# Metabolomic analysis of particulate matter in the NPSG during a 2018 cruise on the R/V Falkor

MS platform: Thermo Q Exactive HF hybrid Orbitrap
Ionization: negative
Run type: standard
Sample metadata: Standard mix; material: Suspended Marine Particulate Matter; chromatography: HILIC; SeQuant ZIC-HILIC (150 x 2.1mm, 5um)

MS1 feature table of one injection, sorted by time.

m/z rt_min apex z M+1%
60.979 20.04 2.0e5 - -
144.975 20.04 1.4e5 - -
171.138 20.04 1.2e5 - -
206.952 20.04 9.5e4 - -
108.019 20.06 7.5e5 - -
111.055 20.06 6.4e5 - -
149.046 20.06 5.4e5 - -
60.869 20.06 5.4e5 - -
137.035 20.06 5.2e5 - -
114.019 20.06 4.8e5 - -
99.019 20.06 4.8e5 - -
150.030 20.06 4.0e5 - -
140.046 20.06 3.9e5 - -
190.073 20.06 3.8e5 - -
146.071 20.06 3.7e5 - -
110.043 20.06 3.6e5 - -
96.008 20.06 3.6e5 - -
178.062 20.06 3.1e5 - -
127.050 20.06 2.2e5 - -
228.089 20.06 2.1e5 - -
165.077 20.06 2.0e5 - -
168.041 20.06 2.0e5 - -
162.030 20.06 1.9e5 - -
204.089 20.06 1.8e5 - -
214.080 20.06 1.6e5 - -
210.078 20.06 1.6e5 - -
158.046 20.06 1.5e5 - -
174.078 20.06 1.4e5 - -
180.077 20.06 1.3e5 - -
199.062 20.06 1.2e5 - -
64.000 20.06 1.2e5 - -
123.030 20.06 1.1e5 - -
192.972 20.06 1.1e5 - -
211.073 20.06 1.1e5 - -
61.002 20.07 4.5e5 - -
172.976 20.07 3.8e5 - -
61.027 20.07 2.8e5 - -
213.073 20.07 1.5e5 - -
111.936 20.07 1.0e5 - -
129.091 20.09 1.2e5 - -
162.959 20.09 1.1e5 - -
61.017 20.10 6.5e5 - -
60.967 20.10 4.8e5 - -
89.023 20.10 8.9e4 - -
60.957 20.12 3.1e5 - -
122.967 20.12 2.9e5 - -
80.011 20.13 2.7e5 - -
227.273 20.13 1.8e5 - -
61.009 20.13 1.5e5 - -
94.992 20.13 1.3e5 - -
60.983 20.15 7.1e5 - -
60.947 20.15 2.2e5 - -
304.921 20.15 1.3e5 - -
105.935 20.15 1.3e5 - -
191.975 20.15 1.1e5 - -
246.930 20.16 2.1e5 - -
277.918 20.16 1.2e5 - -
61.010 20.18 1.3e5 - -
206.952 20.19 9.5e4 - -
164.082 20.21 1.6e5 - -
176.057 20.21 1.0e5 - -
108.019 20.24 6.7e5 - -
60.870 20.24 5.2e5 - -
152.046 20.24 4.1e5 - -
140.046 20.24 3.4e5 - -
94.029 20.24 3.3e5 - -
135.030 20.24 2.8e5 - -
108.056 20.24 2.2e5 - -
160.062 20.24 2.2e5 - -
110.024 20.24 1.8e5 - -
204.089 20.24 1.4e5 - -
196.063 20.24 1.3e5 - -
60.975 20.24 1.2e5 - -
142.040 20.24 1.2e5 - -
172.051 20.24 1.0e5 - -
244.925 20.24 9.2e4 - -
229.085 20.25 1.2e5 - -
199.062 20.25 1.1e5 - -
60.947 20.27 2.1e5 - -
200.057 20.29 1.6e5 - -
158.008 20.30 8.5e4 - -
146.024 20.32 1.2e5 - -
135.970 20.32 1.1e5 - -
166.054 20.32 8.5e4 - -
82.040 20.33 7.3e5 - -
97.040 20.33 7.2e5 - -
98.024 20.33 6.9e5 - -
138.066 20.33 6.2e5 - -
137.035 20.33 5.4e5 - -
99.019 20.33 5.2e5 - -
139.050 20.33 5.2e5 - -
161.046 20.33 5.0e5 - -
166.061 20.33 5.0e5 - -
111.019 20.33 4.8e5 - -
164.046 20.33 4.8e5 - -
177.078 20.33 4.5e5 - -
113.035 20.33 4.4e5 - -
69.008 20.33 3.9e5 - -
94.004 20.33 3.9e5 - -
150.030 20.33 3.7e5 - -
